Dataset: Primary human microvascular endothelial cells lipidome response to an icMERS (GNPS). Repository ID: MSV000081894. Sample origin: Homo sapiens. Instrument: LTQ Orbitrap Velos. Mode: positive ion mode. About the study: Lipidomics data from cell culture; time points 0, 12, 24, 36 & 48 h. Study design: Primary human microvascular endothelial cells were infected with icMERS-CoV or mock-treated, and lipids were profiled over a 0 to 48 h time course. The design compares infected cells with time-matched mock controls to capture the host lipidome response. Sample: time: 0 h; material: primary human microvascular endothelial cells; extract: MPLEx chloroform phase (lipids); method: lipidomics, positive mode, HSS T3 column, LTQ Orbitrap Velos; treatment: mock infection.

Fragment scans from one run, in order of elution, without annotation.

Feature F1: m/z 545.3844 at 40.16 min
233.2827: 2
247.2208: 2
397.2190: 2
401.3694: 2
433.4779: 3
459.5136: 2
471.4413: 4
485.5460: 2
487.5678: 4
489.2159: 24
489.9276: 3
499.3925: 9
500.3879: 100
501.3790: 4
502.4814: 5
509.3881: 4
527.5290: 41
528.5218: 11

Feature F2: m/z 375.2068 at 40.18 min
135.1517: 3
149.1454: 1
151.1634: 3
163.1035: 1
175.0464: 1
177.1632: 1
189.1502: 4
193.1522: 2
231.1665: 2
263.1569: 4
293.2595: 6
302.0695: 3
316.7853: 1
319.1757: 100
320.2101: 12
347.3458: 1
357.2698: 11
358.3914: 6

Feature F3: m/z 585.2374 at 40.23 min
211.1824: 20
340.0008: 14
566.0441: 2
566.9197: 6
568.1758: 100

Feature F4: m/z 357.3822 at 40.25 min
166.1912: 2
203.1141: 13
213.2703: 2
231.2127: 3
232.1823: 4
233.2111: 3
265.2529: 4
269.0267: 2
283.2180: 5
286.1593: 3
293.1898: 2
298.3612: 2
301.3116: 6
312.3282: 100
313.3038: 5
315.3910: 2
327.2997: 2
340.4140: 12

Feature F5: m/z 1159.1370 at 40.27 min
238.9875: 29
269.1001: 33
361.1804: 33
363.4082: 32
596.2854: 28
802.4546: 37
856.4800: 28
896.2910: 33
898.6354: 27
1016.7330: 30
1042.1428: 47
1074.7148: 65
1087.8101: 33
1101.7775: 80
1130.3511: 100
1134.3074: 43
1140.7585: 71
1141.8488: 62

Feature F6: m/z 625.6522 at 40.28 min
91.0539: 5
95.0850: 4
105.0431: 2
105.0693: 74
119.0854: 3
121.0948: 2
121.1004: 2
135.0809: 3
135.1170: 3
216.7785: 2
239.9722: 2
265.2512: 4
281.8586: 2
312.3248: 68
313.3281: 100
314.3312: 48
339.2882: 22
467.5596: 2

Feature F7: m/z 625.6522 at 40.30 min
313.3549: 100
314.3226: 49
339.3075: 9
519.2360: 1
569.4185: 2
607.4595: 4
608.4899: 2

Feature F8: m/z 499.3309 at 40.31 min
331.1447: 1
387.2072: 18
443.2698: 100
499.3322: 17

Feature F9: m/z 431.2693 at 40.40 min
118.1122: 4
123.1490: 1
125.1105: 5
149.1331: 1
151.1961: 1
179.2068: 1
273.1469: 3
289.1720: 5
291.3284: 1
307.2502: 2
314.3849: 24
319.0455: 2
373.3315: 1
375.2500: 100
376.0826: 2
385.2734: 1
413.4135: 10
414.4581: 2

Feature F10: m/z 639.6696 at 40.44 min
313.3788: 15
326.3480: 38
327.3066: 30
385.3574: 13
395.2047: 19
499.5837: 14
507.5923: 13
527.4660: 14
551.5185: 32
554.3685: 13
565.5929: 16
576.5405: 14
581.4316: 32
583.4089: 100
584.4564: 41
604.6285: 18
621.6075: 37
622.5880: 20

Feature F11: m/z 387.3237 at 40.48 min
149.0416: 1
173.1231: 10
187.1154: 2
201.1475: 100
217.1515: 2
219.1455: 10
243.2236: 6
331.1945: 8
352.4174: 1
370.3472: 2

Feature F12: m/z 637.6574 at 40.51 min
312.3188: 5
326.3562: 32
458.4486: 6
459.3682: 6
507.2522: 2
514.4534: 3
525.3214: 7
563.4274: 7
564.3638: 3
577.4357: 3
580.4041: 6
581.3798: 100
582.2640: 25
601.4469: 2
619.4459: 14
620.5063: 8
628.9075: 8
629.5300: 4

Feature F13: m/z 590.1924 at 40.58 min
181.1347: 6
222.1435: 4
240.1479: 5
309.3116: 6
447.4213: 6
490.4933: 14
505.3476: 4
529.6223: 7
530.4933: 18
531.5684: 28
532.6928: 26
534.7664: 8
553.5707: 6
555.4312: 6
571.6592: 31
572.5757: 66
573.5506: 100
581.8175: 7

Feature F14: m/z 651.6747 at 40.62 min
184.0737: 1
457.2483: 1
483.1915: 7
493.2128: 1
539.2535: 99
549.2755: 3
595.3165: 100
605.3378: 7

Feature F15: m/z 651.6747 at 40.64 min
326.3615: 61
539.3135: 10
540.2810: 3
595.3844: 100
596.3694: 23
605.4115: 7
634.5590: 1

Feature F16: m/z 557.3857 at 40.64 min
109.1011: 2
123.0804: 3
123.1155: 2
137.0947: 2
149.0586: 2
185.8078: 2
194.2364: 2
239.0834: 7
271.1229: 2
288.1848: 2
295.1455: 7
333.1231: 6
389.1863: 41
427.2391: 4
445.2485: 100
445.7383: 2
463.1979: 2
501.3097: 18

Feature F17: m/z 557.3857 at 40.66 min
292.1515: 11
445.3603: 7
473.5554: 1
475.4026: 3
483.4080: 1
494.5697: 2
499.4946: 3
501.3134: 100
502.0680: 2
512.4677: 1
521.4790: 1
539.3997: 23
540.4658: 26
541.0730: 1
548.9650: 2

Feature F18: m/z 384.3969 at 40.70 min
91.9107: 2
109.1016: 2
110.9907: 3
170.1556: 3
171.1868: 2
191.2245: 2
222.1724: 2
226.2173: 2
230.8148: 2
290.3255: 3
310.3096: 31
323.3296: 78
324.3606: 8
328.3553: 14
335.2043: 2
338.3756: 5
342.3721: 9
366.3716: 100

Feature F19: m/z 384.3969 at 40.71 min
310.3445: 5
323.3711: 31
324.3336: 2
328.3430: 4
366.4169: 100
367.3465: 14

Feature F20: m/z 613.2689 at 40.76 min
239.2378: 26
300.2906: 16
327.3083: 25
339.4059: 12
340.0516: 12
356.1603: 11
358.1930: 11
539.4179: 18
550.5862: 24
553.5356: 12
555.5364: 23
557.3425: 79
577.6715: 21
578.5604: 13
594.6486: 37
595.6047: 100
596.4502: 69
601.4471: 12

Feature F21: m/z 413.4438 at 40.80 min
215.1718: 7
245.2984: 7
255.1922: 7
287.3267: 17
301.2899: 15
313.2670: 9
321.3884: 7
329.3530: 10
339.3903: 9
353.4019: 12
357.3339: 14
366.4083: 13
367.3402: 14
368.4205: 12
377.4395: 8
384.0296: 7
395.3326: 100
396.3477: 63

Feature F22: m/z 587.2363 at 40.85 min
123.1392: 1
194.2363: 1
211.1756: 14
212.1952: 5
213.2333: 4
250.2031: 4
340.0625: 4
341.0142: 3
342.0500: 6
457.2887: 2
458.1901: 2
499.9241: 2
530.1802: 1
531.4832: 2
543.4729: 1
568.6656: 9
569.5765: 23
570.2739: 100

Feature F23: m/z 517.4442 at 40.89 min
251.1792: 2
363.3755: 15
364.4277: 2
405.3447: 100
406.3184: 5
445.5251: 4
461.4167: 2
499.5301: 6
500.5872: 1
502.4375: 14
503.4724: 2

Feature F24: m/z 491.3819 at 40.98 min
123.0271: 7
151.1681: 5
267.2480: 3
323.2990: 3
350.3842: 3
417.4389: 3
431.3793: 15
432.8150: 3
433.4669: 22
434.3376: 5
435.3103: 13
445.4985: 5
449.4575: 3
455.4456: 8
463.3662: 3
472.3719: 3
473.4515: 100
474.4199: 7

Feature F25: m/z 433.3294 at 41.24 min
127.0990: 74
141.1185: 79
149.0093: 6
166.9697: 1
273.1403: 1
275.1515: 70
287.8423: 2
289.1253: 100
293.1684: 20
307.1679: 23
335.4055: 1
363.4020: 2
377.2672: 2
415.4537: 5

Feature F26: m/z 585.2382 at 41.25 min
211.1255: 17
339.9610: 10
445.3924: 1
455.1682: 1
472.4408: 1
473.2740: 1
527.3304: 2
529.2712: 4
566.6674: 6
568.0848: 100

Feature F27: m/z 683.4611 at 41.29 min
295.2528: 2
341.1220: 2
370.4449: 16
371.3620: 2
419.5087: 2
429.1636: 9
477.4231: 2
559.6488: 4
591.6761: 2
607.5624: 2
623.8649: 7
624.6326: 27
625.5878: 5
627.4319: 2
638.4068: 2
647.6873: 4
664.8171: 3
666.2875: 100

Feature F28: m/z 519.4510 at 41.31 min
123.1531: 2
251.2787: 2
252.1906: 2
364.4061: 10
365.3953: 13
405.4359: 8
406.3943: 58
407.3807: 100
413.3846: 4
446.4905: 2
447.5139: 4
461.7570: 2
463.4206: 3
501.5237: 21
502.3984: 8
503.3206: 2
504.4895: 18
505.6956: 2

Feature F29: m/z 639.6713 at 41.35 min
311.2656: 7
339.3037: 6
353.3199: 10
399.1294: 6
477.4996: 6
485.1185: 7
525.3796: 6
527.3387: 13
528.3335: 5
576.5369: 7
579.4380: 10
581.6364: 24
583.2921: 100
584.3428: 24
594.4969: 7
595.4826: 9
621.6103: 44
622.6627: 21

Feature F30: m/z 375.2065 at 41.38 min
109.1365: 2
111.1456: 2
123.1459: 3
135.0981: 4
137.1631: 2
149.1280: 2
151.1559: 2
163.1642: 2
193.1646: 2
207.1849: 2
231.2316: 2
263.1875: 6
293.2160: 4
302.2378: 3
319.1894: 100
320.3133: 14
357.3624: 17
358.2960: 6

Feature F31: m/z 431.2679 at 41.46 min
118.0872: 6
125.1441: 4
141.0701: 2
149.0176: 1
179.0679: 2
289.1516: 1
291.2722: 1
307.2994: 1
309.2509: 2
314.3333: 28
320.8831: 1
343.1315: 1
368.3125: 1
375.2094: 100
376.1451: 3
413.3759: 9
414.3714: 3

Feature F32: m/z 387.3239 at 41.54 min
135.1637: 4
173.1488: 9
177.1825: 2
187.1831: 3
201.1417: 100
202.1547: 5
217.2274: 7
219.1605: 10
233.2567: 2
243.2084: 13
261.2577: 2
303.3746: 2
323.3700: 2
331.1753: 10
341.2296: 2
359.2811: 2
369.3549: 12
370.3752: 4

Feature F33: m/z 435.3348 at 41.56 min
109.1500: 11
123.1570: 9
137.1535: 7
151.1530: 10
165.2007: 7
275.1675: 9
276.1963: 21
277.1625: 17
289.2874: 10
290.1912: 28
291.2933: 18
294.2517: 9
295.2185: 8
308.2792: 6
309.2699: 9
377.4078: 61
417.4302: 100
418.3391: 7

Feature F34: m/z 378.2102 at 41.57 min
99.0436: 84
233.2203: 58
256.1577: 65
310.9464: 72
336.3624: 100
350.3771: 94

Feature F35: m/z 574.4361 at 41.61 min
308.2594: 13
339.3007: 7
461.5666: 10
462.5035: 8
473.4813: 10
487.3401: 21
511.4438: 17
514.3986: 8
515.4266: 12
516.7014: 10
517.4506: 12
518.4449: 43
519.3907: 8
529.2045: 35
539.4965: 16
556.4170: 100
557.3454: 48
563.5366: 10

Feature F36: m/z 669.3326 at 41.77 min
277.1967: 8
295.3587: 41
314.2529: 5
340.0234: 21
356.3952: 37
557.5825: 14
568.5370: 4
606.5817: 8
611.5405: 5
613.4380: 14
623.4945: 30
624.4321: 100
630.7757: 5
631.7491: 9
632.7049: 7
650.8197: 9
651.5280: 64
652.2841: 76

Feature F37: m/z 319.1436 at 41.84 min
169.0406: 2
187.0511: 5
263.0823: 100
319.1447: 14

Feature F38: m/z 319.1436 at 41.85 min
95.1215: 2
99.0271: 1
109.1445: 3
137.0790: 1
149.1046: 2
165.1162: 1
190.8964: 1
192.1829: 1
209.0025: 2
235.1617: 3
241.1526: 1
261.2102: 1
263.0723: 100
264.1306: 15
277.2088: 1
283.1053: 2
301.3073: 10
302.2025: 4

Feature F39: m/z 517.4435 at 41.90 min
251.2919: 2
363.3375: 14
405.3228: 100
406.0153: 4
445.4542: 4
502.4233: 13

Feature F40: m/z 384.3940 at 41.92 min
126.0357: 3
135.1690: 3
149.1842: 3
166.0217: 3
310.3095: 42
323.3296: 36
324.3607: 13
328.6509: 3
342.3707: 8
366.3718: 100

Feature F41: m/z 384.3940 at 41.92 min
255.2004: 1
272.3186: 1
366.3914: 100
367.3525: 9

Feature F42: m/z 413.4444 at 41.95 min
129.0482: 10
189.1476: 7
203.2015: 18
255.2630: 7
269.0287: 19
283.3051: 16
287.1510: 10
301.1271: 41
312.9529: 12
326.3025: 10
353.1380: 30
357.3824: 34
366.4453: 8
367.3423: 30
369.4573: 8
377.3257: 9
395.4373: 100
396.4363: 31

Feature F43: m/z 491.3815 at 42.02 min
123.0924: 4
125.1018: 2
137.0731: 2
151.1537: 2
263.2926: 3
347.3856: 4
349.3217: 3
365.3947: 2
379.4464: 4
417.3918: 3
431.4212: 9
433.4269: 23
435.4247: 10
445.4727: 6
446.4264: 8
473.4352: 100
474.3875: 7
482.9626: 2

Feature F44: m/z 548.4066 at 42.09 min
142.0257: 2
155.0099: 6
173.0193: 1
198.0515: 1
210.1845: 29
211.1879: 10
227.2111: 14
228.2146: 4
376.3923: 100
391.1990: 2
394.4028: 53
447.2627: 4
474.3685: 14
503.3289: 3
530.3946: 38
530.4897: 4
531.4932: 2
548.4059: 58

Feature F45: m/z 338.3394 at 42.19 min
111.1490: 1
121.1595: 1
125.1153: 1
128.1510: 1
149.1854: 1
156.0732: 1
167.1808: 1
170.1522: 1
184.1808: 1
198.1454: 1
226.2382: 1
240.3011: 2
282.3281: 2
303.3116: 12
320.3628: 3
321.3284: 29
338.3440: 100

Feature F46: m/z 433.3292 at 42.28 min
83.0840: 2
85.0823: 37
99.1047: 17
127.0820: 64
141.0790: 68
148.9970: 19
195.1584: 3
275.0796: 100
275.7503: 2
287.2643: 2
289.0758: 85
293.1282: 23
307.1397: 27
321.1620: 2
335.3322: 2
349.3660: 2
377.3371: 3
415.3661: 9

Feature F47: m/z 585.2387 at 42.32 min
211.2355: 13
340.0182: 11
340.6660: 2
341.3912: 1
419.2789: 2
472.5398: 3
522.5388: 4
523.6252: 1
524.6731: 1
525.5281: 1
527.4200: 3
528.4958: 1
529.4242: 16
538.8128: 1
549.5587: 1
566.4819: 10
567.9619: 100
568.7406: 4

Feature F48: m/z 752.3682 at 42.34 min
184.0158: 100
237.1743: 7
364.3659: 12
438.5054: 7
498.3922: 13
590.6530: 7
611.4841: 10
651.4404: 9
665.5292: 19
676.4599: 7
678.5167: 6
693.4398: 10
694.6683: 10
706.4686: 8
707.5466: 49
717.4623: 26
734.5195: 23
735.6481: 20

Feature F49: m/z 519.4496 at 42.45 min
252.2972: 2
363.4000: 3
364.3837: 10
365.4388: 12
405.4613: 11
406.3926: 65
407.3901: 100
408.3419: 2
413.4495: 3
435.4460: 2
447.4421: 6
463.3494: 6
473.4791: 2
474.4165: 2
501.5141: 29
502.4864: 3
503.4524: 2
504.4898: 17

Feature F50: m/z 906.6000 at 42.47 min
283.1065: 23
287.0152: 18
429.1617: 7
601.7447: 4
625.6089: 12
645.9913: 3
646.8167: 18
647.6809: 100
721.8091: 9
807.0216: 4
817.8461: 6
819.6226: 6
820.7096: 4
848.6636: 4
871.5482: 6
880.6595: 4
888.6750: 3
889.7946: 5

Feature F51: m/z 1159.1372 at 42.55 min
323.0784: 31
770.8548: 51
795.6877: 63
819.6931: 34
828.8802: 45
851.8867: 38
867.9367: 43
885.4288: 52
917.5264: 69
932.7531: 34
955.7649: 52
1062.9485: 55
1073.0647: 57
1076.8583: 32
1098.0785: 35
1122.9564: 48
1123.6808: 62
1141.9257: 100

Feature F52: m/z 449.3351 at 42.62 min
123.0546: 8
137.0641: 5
141.1881: 7
151.1328: 4
165.1800: 6
193.0901: 5
307.1806: 5
308.2541: 5
309.1977: 12
335.3645: 4
389.3660: 6
391.4023: 12
392.8374: 7
393.4626: 12
403.4157: 6
413.4815: 11
431.4264: 100
432.3110: 5

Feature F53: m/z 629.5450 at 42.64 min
93.0693: 3
95.0849: 6
97.1009: 2
107.0851: 3
109.1010: 5
111.1166: 2
121.1008: 4
123.1165: 3
135.1164: 3
163.1483: 3
205.1951: 2
267.2687: 2
314.3411: 76
315.3442: 100
316.3477: 26
341.3042: 15
517.3939: 4
629.5496: 47

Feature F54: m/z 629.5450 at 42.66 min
205.1731: 3
271.2256: 8
314.3613: 67
315.3496: 99
316.3512: 28
339.3055: 2
341.2979: 100
342.2741: 11
343.3436: 7
345.2157: 6
431.3989: 4
487.3956: 2
517.4326: 14
518.5124: 6
527.4237: 2
543.5523: 2
611.5519: 7
612.5519: 3

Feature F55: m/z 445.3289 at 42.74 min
97.1006: 3
105.0329: 3
109.1008: 2
123.1163: 3
132.1379: 100
137.1326: 1
149.0229: 16
149.0592: 4
177.0889: 1
193.0852: 9
203.1063: 1
251.1976: 2
277.2124: 2
314.3410: 42
333.2755: 13
377.3182: 2
389.1859: 3
427.3522: 1

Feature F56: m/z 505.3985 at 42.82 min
123.0868: 3
193.1533: 3
321.2506: 3
377.4337: 4
392.1436: 5
393.1233: 11
405.4881: 4
407.3724: 4
445.4408: 6
447.4412: 6
448.3421: 22
449.3072: 100
459.4447: 7
464.2532: 3
469.5310: 8
487.5323: 96
488.4320: 5
497.1005: 7

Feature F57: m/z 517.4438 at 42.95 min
251.1727: 1
363.3009: 14
405.3263: 92
406.4844: 1
445.4160: 4
502.3984: 12
517.4464: 100

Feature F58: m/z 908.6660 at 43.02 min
199.1232: 2
227.1578: 74
255.1661: 100
283.0975: 9
287.0352: 1
299.3325: 1
487.3393: 2
515.3726: 3
531.3244: 2
559.3491: 2
603.5807: 1
627.6987: 1
647.4439: 1
648.5165: 5
649.5316: 16
667.6528: 1
891.0870: 6
891.7134: 19

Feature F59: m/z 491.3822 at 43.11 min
123.1322: 7
125.0647: 3
137.1099: 3
151.1317: 3
163.1854: 2
221.1724: 3
321.3780: 3
363.4051: 3
417.4646: 3
431.4760: 7
433.5089: 13
435.3531: 6
445.5113: 6
446.4891: 12
463.5364: 3
473.5105: 100
474.5397: 6
483.1748: 3

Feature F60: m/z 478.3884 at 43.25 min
431.8285: 2
433.3484: 100
460.4847: 9
461.5056: 5

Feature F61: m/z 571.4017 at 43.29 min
176.9271: 8
347.0516: 9
458.3788: 12
459.3114: 22
495.3910: 8
508.5928: 9
511.4394: 13
513.4672: 28
515.3755: 62
526.6138: 11
527.4327: 9
528.5143: 19
535.1212: 9
535.8214: 17
552.7414: 18
553.5350: 100
554.4651: 64
563.0870: 64

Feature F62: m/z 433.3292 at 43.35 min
85.0833: 35
99.0906: 17
127.0895: 56
141.1256: 69
149.0029: 42
167.0681: 2
195.1212: 4
205.2104: 1
275.0607: 100
287.2908: 2
289.0971: 85
293.1491: 27
307.2331: 22
349.2199: 1
375.4492: 2
377.4489: 2
415.3777: 15
416.3439: 2

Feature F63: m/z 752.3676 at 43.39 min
184.0936: 100
364.2764: 11
392.4512: 8
479.4091: 7
497.4719: 9
498.5894: 7
605.7800: 12
651.5067: 9
654.7362: 9
689.6655: 8
692.7831: 7
693.6340: 10
707.1592: 8
717.6357: 7
734.2756: 10
734.8849: 9
735.6577: 10
740.3544: 11

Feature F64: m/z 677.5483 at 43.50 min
124.9991: 1
184.0728: 100
185.0763: 29
186.0770: 12

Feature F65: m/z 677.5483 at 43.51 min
184.0279: 100
185.0344: 33
186.0438: 17
321.3226: 3
340.0783: 2
555.4545: 2
565.5097: 2
619.6477: 2
621.5424: 4
622.3953: 1
659.5881: 20
660.6571: 1

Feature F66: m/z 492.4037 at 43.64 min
169.1772: 2
419.4177: 1
433.4460: 2
435.4011: 3
437.2672: 7
446.7779: 3
448.3458: 100
449.0738: 2
457.4455: 3
475.4376: 28
476.4555: 4

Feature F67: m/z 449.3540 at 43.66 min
86.1186: 11
99.1227: 13
100.1163: 6
123.1242: 14
141.1832: 32
143.1885: 9
151.1443: 6
165.1906: 8
289.2349: 11
290.2037: 20
291.1815: 27
307.1949: 11
308.2357: 45
309.1877: 56
391.4710: 12
393.3989: 7
413.4465: 12
431.4539: 100

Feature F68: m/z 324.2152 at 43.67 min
137.0412: 78
181.9307: 77
249.0657: 96
262.2192: 100
267.1640: 82
282.3127: 75

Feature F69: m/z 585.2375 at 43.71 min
211.2706: 18
340.1994: 15
424.3829: 5
439.4100: 5
453.2151: 5
455.5290: 4
461.5067: 7
481.3268: 5
483.5606: 6
497.4006: 4
522.5876: 4
529.3773: 43
539.5512: 4
543.6398: 4
549.8262: 12
566.4673: 34
567.6244: 100
568.2821: 85

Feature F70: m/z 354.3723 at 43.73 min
267.3339: 15
286.3198: 11
295.2363: 30
298.3470: 11
308.3727: 14
326.4066: 11
336.3916: 100
337.4030: 32

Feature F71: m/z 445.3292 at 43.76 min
97.1007: 3
109.1006: 1
111.1168: 1
123.1161: 2
125.1331: 1
132.1379: 100
135.0804: 1
139.1475: 2
149.0230: 17
149.0597: 4
193.0851: 1
267.8743: 1
314.3409: 41
328.0058: 1
333.1231: 1
333.1578: 1
389.2218: 14
427.3559: 5

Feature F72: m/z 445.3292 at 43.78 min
123.1318: 4
132.1110: 87
139.1256: 96
149.0941: 10
189.1301: 13
287.0994: 44
288.2673: 6
289.1659: 60
305.2265: 17
307.2541: 67
314.3834: 100
319.3186: 5
323.3804: 7
387.4523: 5
389.2491: 54
427.4015: 61
428.4714: 6
429.1970: 33

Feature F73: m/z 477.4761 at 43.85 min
151.0621: 1
179.2231: 1
193.0956: 1
268.3327: 1
365.3619: 1
404.4684: 1
419.4349: 2
421.3229: 2
432.5274: 1
441.3956: 1
449.5388: 1
459.4088: 13
460.3246: 4
477.4767: 100

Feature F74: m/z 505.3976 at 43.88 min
149.1033: 3
223.1124: 3
237.2006: 4
321.2487: 8
361.3877: 4
363.3403: 3
393.2592: 4
407.2738: 3
408.1931: 3
445.4321: 8
447.4628: 6
448.6879: 5
449.3849: 15
459.4400: 12
469.5112: 11
487.4605: 100
488.3177: 10
497.4052: 3
